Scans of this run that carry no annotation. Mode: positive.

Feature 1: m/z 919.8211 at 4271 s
#Peak m/z;relative abundance %
294.9424;11.9
465.5328;12.6
577.5772;100.0
591.5685;12.0
603.8210;44.0
607.7780;14.8
627.6833;12.3
635.5496;16.5
636.7693;16.9
637.7603;18.5
638.6115;14.2
639.6331;18.9
662.3542;28.1
663.6011;14.2
692.7094;18.5
719.5464;11.0
799.9731;11.9
807.5730;12.3
846.1841;18.5
859.9445;50.4
861.8477;57.6
863.9587;11.8
876.8762;19.1
878.9417;19.5
885.9368;23.5
900.9796;18.8
902.1305;54.2
902.9825;14.4

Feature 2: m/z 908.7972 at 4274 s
#Peak m/z;relative abundance %
95.0842;21.1
105.9585;6.0
106.1126;6.3
109.1001;9.0
113.9496;6.2
147.9127;5.9
184.0706;77.7
185.0741;19.7
231.7789;7.0
265.2505;11.5
282.0506;5.8
287.2320;15.9
351.2499;7.3
369.8570;6.2
423.1691;6.5
576.4984;8.7
603.5239;20.6
604.5286;82.6
605.5328;92.7
625.5054;38.2
626.5105;96.3
627.5136;100.0
639.7377;6.2
650.6819;7.9
652.6032;5.9
684.7770;6.4
796.3058;6.0
839.1526;6.1

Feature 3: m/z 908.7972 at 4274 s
#Peak m/z;relative abundance %
603.6231;4.6
604.6612;6.3
605.6043;4.3
625.6047;42.4
626.6108;100.0
627.5776;35.8
628.5887;4.2
892.9747;5.3

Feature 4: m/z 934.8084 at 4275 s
#Peak m/z;relative abundance %
100.1106;24.1
184.0704;100.0
187.7926;14.0
212.1742;15.2
255.0028;15.9
282.8988;13.4
283.2584;51.1
301.6767;16.1
311.2901;86.7
626.5191;18.9
630.5444;37.9
651.5213;22.8
652.5262;49.2
685.2969;14.3
844.8572;17.5
910.3684;18.5
923.6277;16.9

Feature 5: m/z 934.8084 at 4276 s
#Peak m/z;relative abundance %
381.3665;3.1
431.1373;3.2
601.5253;4.2
605.7797;5.4
623.5760;26.0
624.5394;12.6
625.6149;31.0
626.5636;5.1
649.5318;4.0
650.7234;4.1
651.6039;100.0
652.5540;34.7
653.6333;28.8
654.6257;7.5
696.7080;3.2
875.8767;3.9
909.9255;4.3
916.9269;6.6
918.1831;6.3

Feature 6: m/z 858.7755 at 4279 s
#Peak m/z;relative abundance %
184.0566;79.6
240.1070;32.1
440.5260;25.7
504.3944;34.2
528.3346;62.0
532.3588;28.3
573.6646;34.3
574.4845;100.0
575.7109;66.1
576.7697;40.5
588.6968;24.3
600.5854;36.2
601.5818;69.2
602.6987;98.0
603.7686;33.5
620.6232;55.7
646.0138;34.7
680.5164;43.6
726.8256;35.3
761.6899;18.2
797.1221;37.4
799.5775;22.5
800.7668;87.0
821.9225;36.4
837.0679;32.2
839.8751;26.6
840.9403;87.3
842.7988;36.1

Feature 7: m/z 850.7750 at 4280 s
#Peak m/z;relative abundance %
549.5599;16.7
551.5469;76.2
577.5895;100.0
579.5583;21.1
605.6776;4.5
791.7914;4.2
833.8842;9.5

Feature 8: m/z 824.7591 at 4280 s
#Peak m/z;relative abundance %
319.1851;8.7
346.3191;9.5
424.4345;18.0
508.3946;12.7
530.3773;13.3
551.5632;26.8
563.6401;27.2
568.7026;20.5
571.6610;10.2
595.1183;17.7
596.8363;15.1
670.7660;12.9
681.9302;14.8
682.9417;19.5
684.7234;20.2
715.0188;23.5
765.5739;100.0
781.2271;3.3
789.1222;22.0
789.9626;68.7
797.0046;7.1
807.1163;24.6
808.1044;18.1

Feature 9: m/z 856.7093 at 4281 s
#Peak m/z;relative abundance %
183.9535;100.0
571.5232;13.6
572.4866;6.4
573.5027;22.7
574.5777;34.6
578.6775;9.8
599.4962;38.4
600.5052;62.6
601.6501;4.7
602.6143;4.4
838.6646;3.4
839.7789;4.3

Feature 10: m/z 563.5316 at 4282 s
#Peak m/z;relative abundance %
93.0688;10.4
95.0843;85.0
97.0999;100.0
106.8578;5.4
107.0520;4.9
107.0840;14.9
109.0997;60.2
111.1152;41.7
121.0996;38.0
123.1152;25.8
135.1149;38.2
135.8220;4.8
137.1302;16.2
146.9031;4.7
149.1309;15.7
163.1458;10.5
247.2370;7.2
265.2480;8.3
317.3185;4.6
470.5654;5.5
550.8704;4.7
563.5342;26.6

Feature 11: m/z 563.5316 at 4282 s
#Peak m/z;relative abundance %
121.1404;5.8
123.1360;4.3
125.0706;4.4
127.0585;13.0
135.0999;4.4
141.1553;22.1
149.1489;7.1
151.1709;7.8
155.1557;26.5
163.0890;5.1
169.2004;11.4
191.0997;5.9
193.1403;4.6
205.1631;6.4
209.1969;4.6
223.2477;4.0
237.1896;5.6
247.2992;5.8
263.3170;41.1
265.2657;18.8
281.1819;100.0
289.2794;17.7
307.2881;28.3
309.3443;7.3
321.3129;11.0
323.2887;37.1
327.3564;4.1
545.4120;9.0

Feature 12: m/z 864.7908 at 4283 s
#Peak m/z;relative abundance %
95.0844;24.9
97.1000;12.4
109.0998;17.1
111.1154;6.3
121.0996;4.9
123.1151;10.1
135.1150;6.0
137.1303;6.2
149.1297;3.1
151.1459;3.6
165.1617;3.4
239.2334;9.1
247.2391;3.3
253.2485;3.8
265.2488;9.8
279.2635;3.2
313.2693;3.5
537.4798;6.2
551.4948;22.9
563.4946;14.3
565.5109;72.9
577.5103;65.2
579.5272;4.4
591.5254;100.0
605.5402;10.2

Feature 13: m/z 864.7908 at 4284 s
#Peak m/z;relative abundance %
537.5739;7.0
551.5677;24.5
563.5412;11.5
565.5936;75.0
577.5606;62.5
591.5926;87.8
593.5822;3.0
605.6396;9.3
847.8647;22.0
864.8022;100.0

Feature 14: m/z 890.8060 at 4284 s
#Peak m/z;relative abundance %
95.0843;20.8
97.0999;10.6
109.0998;15.7
111.1153;6.0
121.0995;9.1
123.1151;7.9
135.1149;9.7
137.1304;3.8
149.1303;5.1
239.2333;4.0
247.2388;5.5
265.2489;17.9
279.2643;5.7
563.4941;10.7
577.5102;43.0
589.5102;4.1
591.5255;100.0
603.5251;27.1
605.5406;7.5
617.5413;37.2
631.5549;3.3

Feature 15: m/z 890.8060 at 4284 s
#Peak m/z;relative abundance %
563.5752;12.5
577.5931;43.6
589.6217;5.2
591.5806;100.0
603.5803;27.6
605.6000;7.7
617.5652;31.0
631.7291;4.7
873.8213;25.7

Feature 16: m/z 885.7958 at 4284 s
#Peak m/z;relative abundance %
95.0843;17.2
97.0998;7.7
109.0997;11.3
121.0996;5.1
123.1153;8.6
135.1145;6.4
149.1301;4.3
177.1604;3.3
184.0706;100.0
185.0740;14.2
289.2488;10.3
313.2706;3.2
341.3022;3.7
527.4722;6.9
529.4879;3.5
545.4836;11.3
555.5097;4.9
573.5163;8.3
601.5040;5.9
603.5204;7.8
629.5400;6.6

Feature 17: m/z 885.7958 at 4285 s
#Peak m/z;relative abundance %
313.2812;6.5
320.3865;7.2
383.6559;9.2
463.1589;4.4
465.9458;6.3
527.5560;6.5
545.4066;5.4
555.6270;28.5
568.6335;4.9
573.6808;12.1
591.5540;4.0
598.1259;4.8
601.6874;76.5
603.6089;100.0
604.6405;15.6
619.4854;4.1
629.7077;68.4
630.7917;5.1
657.7433;7.7
661.7957;5.3
685.8142;5.7
757.0247;7.8
771.9110;6.0
787.7424;5.3
825.6792;6.7
827.1239;3.6
867.8624;55.5
868.9122;41.1

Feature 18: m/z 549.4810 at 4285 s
#Peak m/z;relative abundance %
93.0688;11.6
95.0844;85.3
97.1000;42.1
99.0792;3.4
107.0844;10.7
109.0998;60.1
111.0789;4.6
111.1155;26.2
121.0996;40.3
123.1153;35.0
125.0941;3.5
125.1305;4.1
135.1149;34.1
137.1306;20.1
139.1099;4.8
149.1304;20.1
151.1458;6.5
153.1256;5.9
163.1458;4.1
165.1613;3.9
211.2024;14.6
219.2084;8.2
237.2179;11.7
239.2340;7.0
247.2382;7.2
264.9960;7.0
265.2493;17.3
549.4792;100.0

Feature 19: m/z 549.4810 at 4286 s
#Peak m/z;relative abundance %
135.0932;13.0
137.0488;9.3
149.0381;18.1
151.0601;8.0
169.1231;7.4
181.1204;4.8
211.1847;44.0
219.2457;27.8
221.2408;7.5
237.2213;59.1
238.1781;5.5
239.2033;38.2
247.2505;25.2
257.2839;5.6
265.1962;100.0
285.1660;11.3
293.3080;17.8
297.2560;5.7
311.1934;8.4
313.3239;48.3
321.3383;33.6
341.3472;5.4
475.4138;24.0
493.5427;13.1
506.3182;7.0
530.8958;13.2
531.7029;22.1
532.7108;4.9

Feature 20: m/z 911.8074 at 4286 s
#Peak m/z;relative abundance %
91.0528;14.2
93.0687;25.3
95.0843;100.0
97.0999;32.7
105.0686;21.9
107.0841;23.8
109.0997;69.7
111.1156;17.4
119.0838;22.7
121.0994;55.3
123.1152;37.7
131.0833;17.2
133.0995;20.1
135.1149;37.9
137.1304;17.6
145.0989;24.5
147.1145;17.2
149.1306;21.6
151.1451;14.1
159.1149;17.6
161.1301;15.6
163.1460;17.0
175.1466;13.0
184.0704;79.9
289.2485;49.8
341.2996;29.5
553.4902;19.9
627.5258;19.4

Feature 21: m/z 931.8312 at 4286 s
#Peak m/z;relative abundance %
93.0686;24.6
95.0843;74.3
96.0876;23.3
97.0999;27.3
107.0840;22.4
109.0996;53.4
110.1031;24.9
121.0995;47.1
123.1152;30.0
135.1147;37.1
184.0704;49.0
265.2491;27.9
266.2529;21.7
340.2891;18.4
579.5186;19.7
603.5234;25.5
604.5273;29.2
605.5344;43.5
606.5405;53.5
607.5472;46.1
608.5513;36.5
629.5333;46.4
630.5414;84.8
631.5486;97.2
632.5515;100.0
634.5679;18.0
657.5674;21.8
658.5681;21.9

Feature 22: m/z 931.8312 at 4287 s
#Peak m/z;relative abundance %
309.3747;8.1
537.6969;7.5
550.5260;8.5
575.6801;8.5
577.5228;11.0
601.7001;9.4
603.6984;16.2
604.6923;22.2
605.6060;24.1
606.6021;22.4
607.6765;24.5
629.7302;30.7
630.6876;19.9
631.6552;60.7
632.5927;18.1
634.7032;14.6
647.7318;10.3
648.6562;13.2
649.6461;20.7
657.6044;12.8
658.6427;15.0
675.6672;30.2
873.0652;9.3
889.9186;9.1
895.8306;14.6
896.9650;17.3
913.9104;38.3
914.8923;100.0

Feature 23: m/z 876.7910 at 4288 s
#Peak m/z;relative abundance %
95.0844;22.1
97.1000;10.3
109.0998;14.9
111.1151;4.8
121.0997;8.0
123.1153;8.4
135.1150;7.6
137.1307;4.9
149.1303;4.9
184.0707;3.6
239.2333;9.0
247.2387;6.0
265.2490;17.8
313.2697;12.0
339.2849;7.0
341.3005;4.0
549.4836;4.6
551.4961;10.9
575.4951;20.0
577.5106;100.0
579.5256;18.5
603.5261;53.7
605.5406;13.8

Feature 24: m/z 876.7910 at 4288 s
#Peak m/z;relative abundance %
549.6211;5.2
551.5547;15.4
575.6055;16.5
577.5479;100.0
579.6624;15.8
603.5608;44.3
605.5900;12.8
817.8531;6.6
858.8242;3.0
859.7937;15.4
876.8019;6.3

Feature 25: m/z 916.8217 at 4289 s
#Peak m/z;relative abundance %
95.0843;16.5
97.0999;9.6
109.0997;13.0
111.1154;6.0
121.0995;10.0
123.1152;4.5
135.1149;12.3
149.1302;6.2
247.2385;6.2
265.2489;19.1
279.2643;7.3
339.2849;4.4
589.5098;12.5
603.5257;50.1
617.5416;100.0
631.5568;9.4

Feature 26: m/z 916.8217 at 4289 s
#Peak m/z;relative abundance %
589.5769;14.2
603.5833;55.3
617.5945;100.0
631.6271;8.7
633.6231;4.0
899.8552;30.7

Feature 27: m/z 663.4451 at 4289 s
#Peak m/z;relative abundance %
551.3327;16.8
607.4176;100.0

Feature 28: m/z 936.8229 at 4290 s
#Peak m/z;relative abundance %
311.1724;26.9
592.5076;17.0
600.5330;18.8
607.8461;14.7
626.4878;23.0
627.6392;48.7
628.7208;29.5
629.6548;33.4
631.6787;16.4
649.6490;16.6
650.6802;55.8
651.6265;100.0
652.6278;80.7
653.7001;53.0
654.5869;30.3
655.6370;27.4
680.3968;63.6
684.5236;18.1
806.3962;19.7
876.8217;18.9
877.8508;16.1
905.4509;21.2
908.9573;18.0
918.0472;26.9
919.0532;62.8
919.9703;13.7
928.4338;20.1
934.3190;17.6

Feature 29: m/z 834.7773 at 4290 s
#Peak m/z;relative abundance %
124.9988;4.2
133.0846;4.7
174.7916;3.2
184.0705;100.0
185.0737;23.9
186.0745;17.4
278.9940;3.2
306.7362;3.5
314.9010;6.6
344.7542;4.2
371.8766;3.5
400.9926;3.9
403.8305;3.6
486.2636;3.1
663.6697;3.3
672.2455;3.7
681.5523;3.3
782.0371;3.5
790.6306;3.3

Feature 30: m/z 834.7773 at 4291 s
#Peak m/z;relative abundance %
409.4401;31.4
442.0798;72.8
458.6548;20.9
479.2467;30.6
509.7756;92.5
522.4667;19.3
524.2529;21.2
536.2874;24.5
552.5452;94.9
577.7084;32.7
578.7087;73.7
686.6387;34.7
694.9784;71.3
722.6975;19.6
748.9730;30.3
764.8020;12.7
772.4257;42.5
789.7273;36.8
794.4281;59.1
799.4852;34.5
813.9470;43.9
816.7457;100.0
832.9543;41.4

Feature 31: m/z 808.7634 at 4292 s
#Peak m/z;relative abundance %
320.7939;6.1
398.4266;14.0
410.1975;13.0
456.2685;14.1
468.5243;8.2
510.2797;17.1
517.5092;8.6
535.6128;48.2
601.5147;9.4
628.5779;42.2
630.6162;28.1
646.8668;25.9
654.8444;13.1
666.6810;19.3
692.4518;16.8
701.9490;8.2
712.8773;17.9
749.7914;53.5
751.6066;13.8
770.7722;8.5
773.9084;21.1
777.4429;17.8
778.7344;11.1
781.9606;8.5
789.4464;39.6
790.7280;100.0
791.8959;20.8
806.9614;20.2

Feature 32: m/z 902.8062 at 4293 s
#Peak m/z;relative abundance %
93.0688;8.1
95.0843;25.5
97.0999;10.1
107.0840;6.5
109.0997;18.0
111.1152;6.6
121.0996;14.8
123.1152;13.0
135.1149;11.7
149.1299;5.6
151.1457;4.2
163.1457;6.0
184.0706;13.1
247.2387;5.6
263.2330;5.1
265.2492;21.0
289.2479;4.2
313.2695;8.2
339.2838;12.3
341.3015;8.0
551.4960;4.5
575.4888;4.1
577.5103;19.7
579.5255;26.3
601.5102;30.6
603.5258;100.0
605.5428;16.0
629.5407;27.6

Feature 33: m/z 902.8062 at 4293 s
#Peak m/z;relative abundance %
289.3625;8.0
575.5999;6.4
577.6112;28.4
579.5637;33.3
601.6152;43.5
603.5902;100.0
605.6023;19.3
629.7399;18.8
645.4787;5.7
843.5410;22.3
863.0524;5.0
867.8661;8.7
885.7878;58.2

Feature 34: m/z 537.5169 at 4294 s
#Peak m/z;relative abundance %
95.0843;100.0
97.0999;96.0
98.1033;21.9
99.1159;18.0
109.0996;59.7
110.1036;6.8
111.1153;49.2
113.1304;10.7
123.1151;42.1
125.1304;13.3
137.1304;16.0
149.0419;15.6
151.1452;9.1
193.1406;6.4
239.2337;33.2
257.2436;16.0
281.2905;11.8
282.0461;8.6
282.2747;63.4
284.9566;11.7
297.2751;33.5
299.0585;15.5
299.3003;18.2
300.0577;11.3
399.3055;9.0
416.0279;8.8
537.5200;90.5

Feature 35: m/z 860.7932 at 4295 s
#Peak m/z;relative abundance %
455.5561;48.1
552.5759;79.7
607.4484;91.8
667.6840;85.6
775.1615;43.6
835.1215;42.7
842.1300;40.6
846.3007;100.0
851.2059;51.7

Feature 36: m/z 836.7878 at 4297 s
#Peak m/z;relative abundance %
356.0535;3.0
523.5136;6.5
535.5657;5.6
536.5687;14.4
537.5670;33.7
538.8872;3.3
549.5649;15.0
550.4816;5.2
551.5660;19.7
561.6866;7.3
562.6415;11.3
563.5721;57.0
564.5624;20.1
565.5510;30.6
577.6123;18.7
590.7344;7.0
591.6941;11.9
651.6436;5.1
653.6300;3.5
695.8308;4.6
777.6050;8.0
778.4646;3.2
800.7667;4.9
818.2797;7.3
819.0768;16.7
819.9248;100.0

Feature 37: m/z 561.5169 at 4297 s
#Peak m/z;relative abundance %
93.0685;3.7
95.0844;30.0
97.1000;100.0
107.0842;4.8
109.0998;20.8
111.1154;62.5
121.0996;9.8
123.1152;13.1
125.1308;15.8
135.1149;10.9
137.1308;7.5
149.1302;5.4
151.1458;3.9
163.1454;4.1
177.1615;3.7
219.2072;6.5
237.2181;8.0
289.2848;5.0
295.2598;4.3
307.2951;7.4
561.5161;79.4

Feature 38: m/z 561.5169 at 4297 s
#Peak m/z;relative abundance %
123.0994;12.1
135.0049;15.6
137.0890;7.4
149.1341;15.3
151.0829;5.4
163.1368;12.7
165.1897;6.8
177.1153;9.5
191.1106;7.9
193.1659;4.7
205.1471;5.3
207.1991;4.0
209.1122;4.1
219.1039;7.1
237.1724;10.9
247.1777;5.1
249.1230;4.4
251.3109;4.1
289.1997;57.2
295.2524;15.8
307.2670;100.0
469.5558;3.5
543.5005;11.7

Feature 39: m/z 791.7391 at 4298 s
#Peak m/z;relative abundance %
257.2011;3.5
509.7331;7.6
523.6147;24.2
535.6244;100.0
537.5879;6.6
551.5671;3.0
563.5819;77.0
773.8789;5.0

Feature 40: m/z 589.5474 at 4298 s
#Peak m/z;relative abundance %
93.0686;4.6
95.0842;31.6
97.0999;100.0
107.0841;4.9
109.0998;21.1
111.1153;46.1
121.0995;10.5
123.1151;10.7
125.1307;7.4
135.1148;10.2
137.1306;5.3
149.1301;6.6
151.1461;3.8
163.1458;3.9
265.2476;5.8
323.2864;3.1

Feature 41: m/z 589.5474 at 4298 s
#Peak m/z;relative abundance %
121.1630;6.0
135.1504;8.9
137.1106;5.1
149.1889;8.3
151.1574;5.3
163.0807;15.0
165.1647;5.3
177.1665;8.1
179.2212;5.8
191.1098;9.4
193.1929;4.5
205.2116;9.8
207.1994;4.4
219.1663;10.7
233.2393;16.4
237.1487;8.2
247.2174;16.7
261.2157;4.3
265.2288;28.3
266.3237;5.7
289.2519;47.4
303.2829;6.1
307.3686;100.0
319.2977;4.5
321.3513;13.3
323.3992;12.7
325.3506;8.4
339.3354;8.6

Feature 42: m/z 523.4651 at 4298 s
#Peak m/z;relative abundance %
95.0843;100.0
97.0999;24.1
109.0997;55.8
111.1151;10.9
123.1151;28.3
137.1305;12.6
151.1456;3.7
211.2023;11.7
224.9757;4.3
239.2335;6.8
266.9958;4.4
385.2877;3.0
523.4625;22.4

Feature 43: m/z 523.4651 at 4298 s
#Peak m/z;relative abundance %
109.0949;15.9
111.1270;6.9
139.1036;6.8
193.1566;7.1
211.1909;100.0
221.2388;8.0
239.2874;87.1
505.3163;8.0

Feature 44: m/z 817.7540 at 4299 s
#Peak m/z;relative abundance %
95.0843;14.1
97.1000;31.0
109.0999;11.2
111.1153;16.1
121.0996;6.8
123.1151;7.5
135.1149;7.8
137.1301;4.0
149.1301;6.2
163.1460;3.6
184.0705;100.0
185.0741;11.0
219.2078;4.5
229.2124;6.5
237.2183;4.2
257.2438;9.9

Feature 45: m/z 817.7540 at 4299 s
#Peak m/z;relative abundance %
293.1807;4.8
321.2986;5.2
535.5629;54.6
549.5145;29.2
561.5887;100.0
563.5691;73.9
575.6454;11.0
589.6127;55.0
799.8092;7.5

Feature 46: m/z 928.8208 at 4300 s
#Peak m/z;relative abundance %
91.0530;21.9
93.0686;25.9
95.0843;63.9
97.1000;24.4
105.0685;23.9
107.0842;27.2
109.0997;39.7
119.0840;19.6
121.0995;38.6
123.1152;28.7
131.0837;17.2
133.0993;25.6
135.1149;26.9
145.0991;16.9
159.1143;18.1
203.1764;27.3
205.1917;23.2
265.2489;15.7
271.2383;24.3
315.2636;22.6
339.2846;33.8
341.3005;54.6
579.5260;67.4
605.5416;100.0
607.5565;21.9
627.5253;83.3
629.5407;45.5
655.5569;40.6

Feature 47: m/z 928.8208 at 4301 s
#Peak m/z;relative abundance %
289.3152;3.9
315.3572;5.9
341.2735;6.1
577.5750;3.4
579.6523;29.8
603.6832;4.0
605.5583;77.3
607.6901;18.6
627.5808;51.9
629.5911;30.2
631.6633;4.3
655.6029;20.7
869.7744;3.7
893.9290;9.3
911.8787;100.0

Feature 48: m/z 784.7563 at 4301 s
#Peak m/z;relative abundance %
184.0924;20.0
235.1726;19.1
309.3839;15.6
311.2771;34.4
321.3649;15.7
343.4083;22.8
363.3631;25.0
392.3046;20.9
446.1938;14.7
460.2106;22.0
472.4232;31.1
487.4829;31.7
654.9623;28.3
672.7858;22.2
686.8728;13.4
697.7515;43.3
711.6488;31.6
715.6210;29.5
724.6183;19.8
725.7234;30.9
742.4777;13.6
743.5050;25.8
763.8094;16.5
766.7195;100.0
767.8291;56.2
769.3357;22.1
775.3900;27.3
778.3009;24.6

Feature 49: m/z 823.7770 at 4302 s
#Peak m/z;relative abundance %
194.9696;7.7
348.3001;15.1
461.1318;3.4
507.5382;13.6
524.6694;10.3
529.5535;3.3
552.7286;5.9
565.6193;6.8
568.9160;17.5
649.4874;4.9
711.0162;3.2
735.6572;6.8
749.8856;7.8
764.6183;19.9
765.6138;19.1
779.6932;10.6
796.1425;9.6
797.6365;24.0
805.7349;100.0
806.5254;5.0
808.2358;5.1
814.8691;10.3

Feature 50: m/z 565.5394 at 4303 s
#Peak m/z;relative abundance %
95.0843;83.2
96.0875;16.5
97.0999;100.0
98.1031;36.2
109.0997;51.1
111.1154;54.4
112.1187;18.1
123.1149;29.9
125.1301;10.2
130.9652;5.9
135.1156;11.1
137.1308;11.5
212.1121;6.4
230.9902;6.2
266.2475;7.3
281.2920;17.3
282.2746;87.0
296.3362;6.5
299.3005;19.8
309.3228;19.2
310.3057;83.9
327.3303;21.0
361.4426;7.5
427.3388;6.3
505.6536;6.0
528.2950;6.4
532.2642;6.7

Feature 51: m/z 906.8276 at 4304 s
#Peak m/z;relative abundance %
95.0844;34.2
96.0876;7.6
97.1001;16.9
109.0998;23.4
110.1033;7.7
111.1155;11.2
121.0997;12.4
123.1153;11.9
135.1151;12.9
137.1303;6.5
149.1303;6.4
184.0707;37.9
248.2427;5.8
265.2490;20.1
266.2521;14.8
293.2791;8.7
294.2840;7.5
577.5115;16.5
578.5145;47.2
579.5178;48.0
603.5250;6.6
604.5302;28.4
605.5363;46.1
606.5445;88.9
607.5490;100.0
631.5555;7.6
632.5609;34.3
633.5641;45.8

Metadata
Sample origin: Homo sapiens
Mass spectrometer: LTQ Orbitrap Velos
Method: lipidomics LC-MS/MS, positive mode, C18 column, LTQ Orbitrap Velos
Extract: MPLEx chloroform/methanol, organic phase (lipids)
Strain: Calu-3
Treatment: pandemic H1N1 influenza virus (Cal04)
Time: 0 h
Material: cultured lung cells, lipid extract
Dataset: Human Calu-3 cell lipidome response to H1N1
